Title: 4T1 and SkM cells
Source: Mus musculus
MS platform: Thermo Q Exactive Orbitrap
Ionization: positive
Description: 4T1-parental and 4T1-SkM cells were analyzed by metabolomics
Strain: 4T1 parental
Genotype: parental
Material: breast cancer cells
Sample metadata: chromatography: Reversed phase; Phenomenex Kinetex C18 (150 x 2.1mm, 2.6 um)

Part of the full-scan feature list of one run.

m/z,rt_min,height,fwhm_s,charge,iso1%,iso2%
613.159,0.89,1.1e6,1,1,22,-
215.016,0.89,1.1e6,2,1,14,-
134.118,0.89,6.2e5,1,-,-,-
192.159,0.89,6.2e5,1,-,-,-
102.128,0.89,5.0e5,1,-,-,-
121.040,0.90,2.2e7,1,1,6,-
130.050,0.90,1.4e7,1,1,6,-
238.165,0.90,1.1e7,1,1,11,-
307.083,0.90,7.3e6,1,2,21,-
159.028,0.90,6.2e6,1,1,5,6
74.096,0.90,3.4e6,2,1,4,-
170.081,0.90,1.5e6,1,1,7,-
245.077,0.90,1.3e6,1,-,-,-
138.043,0.90,1.2e6,1,-,-,-
295.066,0.90,1.0e6,1,-,-,-
193.068,0.90,9.3e5,1,-,-,-
163.123,0.90,7.3e5,1,-,-,-
152.032,0.90,6.3e5,1,-,-,-
267.058,0.90,6.0e5,1,-,-,-
213.123,0.90,5.0e5,1,-,-,-
268.104,0.91,1.9e6,1,1,10,-
182.081,0.91,1.3e7,2,1,9,-
136.076,0.91,2.8e6,2,1,7,-
165.055,0.91,2.4e6,2,1,8,-
81.520,0.92,6.5e5,6,-,-,-
306.081,0.94,6.5e5,1,-,-,-
284.099,0.94,4.1e6,1,1,10,-
152.057,0.94,2.2e6,1,1,4,-
137.046,0.95,2.6e7,2,1,5,-
291.070,0.95,3.7e6,2,1,11,-
269.088,0.96,8.7e6,2,1,10,1
238.165,0.96,5.1e5,2,-,-,-
178.107,0.96,2.3e6,2,1,6,-
116.071,0.96,9.2e5,2,1,4,-
200.089,0.97,2.5e6,2,1,7,-
132.102,0.97,2.4e7,2,1,6,-
86.096,0.97,4.9e6,2,1,5,-
81.520,1.01,9.3e5,5,-,-,-
132.102,1.02,4.0e7,2,1,6,-
86.096,1.02,6.8e6,2,1,5,-
